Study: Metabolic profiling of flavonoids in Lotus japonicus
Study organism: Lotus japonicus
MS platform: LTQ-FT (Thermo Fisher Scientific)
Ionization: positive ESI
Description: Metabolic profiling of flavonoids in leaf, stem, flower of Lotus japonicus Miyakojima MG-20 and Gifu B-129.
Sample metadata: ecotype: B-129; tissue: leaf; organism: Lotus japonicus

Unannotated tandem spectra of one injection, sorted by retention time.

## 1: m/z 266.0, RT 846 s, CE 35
m/z	Height
249.1	100

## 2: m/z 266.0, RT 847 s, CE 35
m/z	Height
249.1	100

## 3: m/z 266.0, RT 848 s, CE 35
m/z	Height
249.1	100

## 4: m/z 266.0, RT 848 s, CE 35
m/z	Height
249.0	100

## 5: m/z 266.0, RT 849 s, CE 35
m/z	Height
249.1	100

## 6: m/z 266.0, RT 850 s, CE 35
m/z	Height
249.0	100

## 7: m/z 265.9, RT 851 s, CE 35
m/z	Height
249.1	100

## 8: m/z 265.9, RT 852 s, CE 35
m/z	Height
249.1	100

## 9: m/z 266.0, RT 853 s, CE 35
m/z	Height
249.0	100

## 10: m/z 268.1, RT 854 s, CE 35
m/z	Height
136.0	100
137.2	9

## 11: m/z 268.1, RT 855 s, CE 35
m/z	Height
136.0	100
137.1	7

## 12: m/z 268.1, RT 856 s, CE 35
m/z	Height
136.1	100
137.1	8

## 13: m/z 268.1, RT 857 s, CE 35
m/z	Height
136.0	100
137.0	9

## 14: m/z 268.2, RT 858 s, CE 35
m/z	Height
136.0	100
137.0	9

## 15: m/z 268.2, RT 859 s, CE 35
m/z	Height
136.1	100
137.1	6

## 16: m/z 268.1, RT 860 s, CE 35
m/z	Height
136.0	100
137.1	6

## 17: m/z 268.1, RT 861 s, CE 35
m/z	Height
136.0	100
137.1	7

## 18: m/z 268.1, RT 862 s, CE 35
m/z	Height
136.0	100
137.0	7

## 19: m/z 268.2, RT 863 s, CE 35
m/z	Height
136.0	100
137.1	5

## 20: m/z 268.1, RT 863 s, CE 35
m/z	Height
136.1	100
137.1	6

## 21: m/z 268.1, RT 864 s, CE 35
m/z	Height
136.0	100
137.1	6

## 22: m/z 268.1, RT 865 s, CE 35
m/z	Height
136.1	100
137.0	6

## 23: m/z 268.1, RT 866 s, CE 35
m/z	Height
136.0	100
137.0	5

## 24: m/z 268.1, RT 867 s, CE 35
m/z	Height
136.0	100
137.0	6

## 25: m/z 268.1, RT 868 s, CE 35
m/z	Height
136.0	100
137.1	6

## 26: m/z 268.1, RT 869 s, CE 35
m/z	Height
136.0	100
137.1	5

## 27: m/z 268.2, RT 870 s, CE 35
m/z	Height
136.0	100
137.0	6
250.2	4

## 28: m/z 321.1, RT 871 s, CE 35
m/z	Height
130.0	69
193.1	12
231.2	3
247.6	6
256.7	100
257.7	9
276.6	7
280.6	4
281.4	5
289.7	22
290.5	5
303.3	4
312.5	42
313.3	16

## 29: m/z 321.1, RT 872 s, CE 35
m/z	Height
130.0	98
131.1	5
191.0	3
193.1	12
198.3	5
238.8	4
247.5	5
256.6	100
257.3	35
276.6	6
289.7	30
290.6	12
312.5	58
313.4	15

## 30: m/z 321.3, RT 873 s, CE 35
m/z	Height
130.0	69
131.0	4
191.1	4
193.2	8
231.1	4
238.6	5
247.6	9
256.7	100
257.7	8
276.4	4
289.7	27
303.2	4
312.5	34
313.3	16

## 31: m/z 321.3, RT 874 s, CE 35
m/z	Height
130.1	74
131.1	4
193.1	8
231.2	4
238.7	4
247.6	5
256.7	100
257.7	15
276.6	7
280.5	5
289.8	19
303.4	3
312.7	59
313.7	5

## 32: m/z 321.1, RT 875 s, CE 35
m/z	Height
130.1	76
131.1	5
191.1	4
193.1	7
238.6	4
247.6	4
256.7	100
257.8	6
280.7	11
281.7	4
289.6	20
290.4	9
312.6	58
313.3	13

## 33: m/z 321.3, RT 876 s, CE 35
m/z	Height
130.1	77
131.0	7
193.2	7
198.1	4
238.7	9
247.7	4
256.7	100
257.7	15
276.8	3
280.7	3
289.7	22
303.3	5
312.4	46
313.3	15

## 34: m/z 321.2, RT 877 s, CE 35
m/z	Height
130.0	71
191.0	4
193.1	7
238.7	4
247.5	5
248.3	3
256.7	100
257.6	7
280.6	6
289.7	38
290.6	4
303.4	3
312.5	37
313.3	23

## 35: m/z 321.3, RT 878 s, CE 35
m/z	Height
130.1	77
131.1	4
193.1	7
198.2	5
238.7	9
247.5	8
256.6	100
257.3	33
258.2	4
280.5	5
289.6	26
290.3	10
312.5	56
313.4	18

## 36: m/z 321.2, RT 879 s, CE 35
m/z	Height
130.1	63
131.2	5
193.0	4
238.6	5
247.8	9
256.7	100
257.7	12
280.7	6
289.7	19
290.4	6
304.4	4
312.5	45
313.3	10

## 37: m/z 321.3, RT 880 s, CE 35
m/z	Height
130.1	70
191.1	3
193.1	5
231.2	5
238.6	5
247.7	8
256.7	100
257.9	11
280.8	6
289.8	28
312.5	45
313.4	15

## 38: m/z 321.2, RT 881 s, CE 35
m/z	Height
130.0	65
131.1	4
193.2	9
238.9	3
247.6	7
256.7	100
257.6	13
276.6	6
280.7	6
289.7	21
312.5	49
313.7	8

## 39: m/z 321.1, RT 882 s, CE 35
m/z	Height
130.0	64
193.1	7
247.7	9
256.7	100
257.7	12
276.8	6
289.8	19
290.8	3
312.4	48
313.3	11

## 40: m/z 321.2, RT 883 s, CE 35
m/z	Height
130.0	65
131.1	4
193.1	4
231.2	4
247.7	6
256.7	100
257.7	16
276.5	4
280.7	4
289.6	24
290.4	10
312.5	42
313.1	7
313.8	8

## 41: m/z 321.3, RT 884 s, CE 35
m/z	Height
130.1	81
131.1	5
191.1	3
193.2	10
238.8	5
247.7	12
256.6	100
257.3	31
276.4	6
280.6	8
289.8	23
290.8	7
312.7	83
313.8	6

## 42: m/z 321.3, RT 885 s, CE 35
m/z	Height
130.1	67
131.1	5
193.0	6
238.6	4
247.7	8
256.7	100
257.6	9
280.5	5
289.6	20
290.4	4
312.5	41
313.3	13

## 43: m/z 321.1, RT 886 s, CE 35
m/z	Height
130.0	97
131.1	6
193.2	9
230.9	6
238.6	7
247.6	10
256.6	100
257.3	38
276.5	9
280.3	5
289.8	23
312.1	24
312.7	61
313.7	7

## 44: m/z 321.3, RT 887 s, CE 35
m/z	Height
130.0	63
193.0	6
238.7	4
247.8	4
256.7	100
257.6	11
276.3	4
280.9	5
289.8	23
290.6	3
312.5	48
313.3	11

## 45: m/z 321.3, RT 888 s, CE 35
m/z	Height
130.1	56
191.0	4
193.0	9
238.6	3
247.6	7
256.7	100
257.7	10
280.5	5
289.8	21
312.5	41
313.3	12

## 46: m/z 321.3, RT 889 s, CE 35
m/z	Height
130.0	67
131.1	3
193.0	7
238.6	6
247.8	7
256.7	100
257.6	10
276.4	3
280.6	10
289.7	25
290.9	6
312.4	46
313.3	11

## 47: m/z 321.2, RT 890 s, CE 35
m/z	Height
130.1	66
131.1	5
193.1	11
247.6	8
256.7	100
257.7	13
280.5	4
289.7	22
290.8	4
312.5	45
313.3	12

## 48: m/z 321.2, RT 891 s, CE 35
m/z	Height
130.0	60
193.0	10
231.2	3
238.7	5
247.7	7
256.7	100
257.7	11
280.6	8
289.8	16
312.5	44
313.3	11

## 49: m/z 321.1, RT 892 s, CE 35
m/z	Height
130.0	72
131.1	4
193.2	9
238.6	4
247.7	7
256.7	100
257.7	9
276.5	4
280.7	6
289.7	27
290.7	4
312.5	52
313.1	10
313.8	5

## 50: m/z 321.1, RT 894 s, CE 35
m/z	Height
130.1	84
131.1	5
193.1	12
238.7	7
247.6	7
248.2	4
256.7	100
257.6	11
276.4	7
280.6	7
289.7	31
304.2	4
312.7	67
313.9	5

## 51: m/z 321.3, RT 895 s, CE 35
m/z	Height
130.0	66
131.1	4
191.2	4
193.1	11
238.8	7
247.7	7
256.7	100
257.7	16
280.4	6
289.7	24
312.5	40
313.2	12
313.9	4

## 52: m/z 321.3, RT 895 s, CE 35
m/z	Height
130.0	76
131.0	4
193.1	9
238.7	4
247.5	7
256.7	100
257.7	14
276.4	5
280.6	6
289.6	18
290.4	8
312.5	41
313.1	6
313.8	4

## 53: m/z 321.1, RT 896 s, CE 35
m/z	Height
130.0	73
131.1	3
193.1	10
231.1	3
238.7	4
247.7	7
248.3	4
256.7	100
257.7	11
280.8	7
289.7	30
312.5	46
313.3	15

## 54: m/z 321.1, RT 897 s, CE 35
m/z	Height
130.0	58
131.2	3
193.0	7
247.7	8
256.7	100
257.6	8
275.4	5
280.6	5
289.8	21
312.5	45
313.2	12

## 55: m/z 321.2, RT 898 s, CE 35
m/z	Height
130.0	100
131.1	7
193.1	13
238.7	5
247.7	19
256.6	98
257.2	43
275.2	11
280.6	5
289.6	26
290.4	11
303.3	5
312.6	70
313.9	6

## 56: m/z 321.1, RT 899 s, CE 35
m/z	Height
130.0	62
131.1	3
191.1	3
193.0	10
247.6	6
256.7	100
257.6	5
275.1	4
280.8	5
289.7	17
303.4	3
312.5	51
313.3	15

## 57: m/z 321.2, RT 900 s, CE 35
m/z	Height
130.0	67
191.1	5
193.1	11
238.6	8
247.6	10
256.7	100
257.7	11
275.2	4
280.8	9
289.6	21
290.7	3
303.9	5
312.5	56
313.2	21

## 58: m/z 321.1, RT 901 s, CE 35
m/z	Height
130.1	70
131.1	5
176.0	3
193.2	7
247.7	7
256.7	100
257.7	4
275.1	3
276.3	5
280.6	4
289.6	12
290.4	7
312.6	65
313.8	5

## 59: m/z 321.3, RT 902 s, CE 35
m/z	Height
130.0	78
131.0	3
193.1	10
247.7	7
256.7	100
257.7	15
275.2	4
276.3	4
280.6	5
289.7	24
290.9	6
302.2	3
312.6	59

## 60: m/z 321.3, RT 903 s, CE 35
m/z	Height
130.1	78
193.2	11
231.1	4
238.8	6
247.6	8
256.6	100
257.3	30
276.5	7
280.7	8
289.7	28
290.6	6
312.0	15
312.7	41
313.8	8
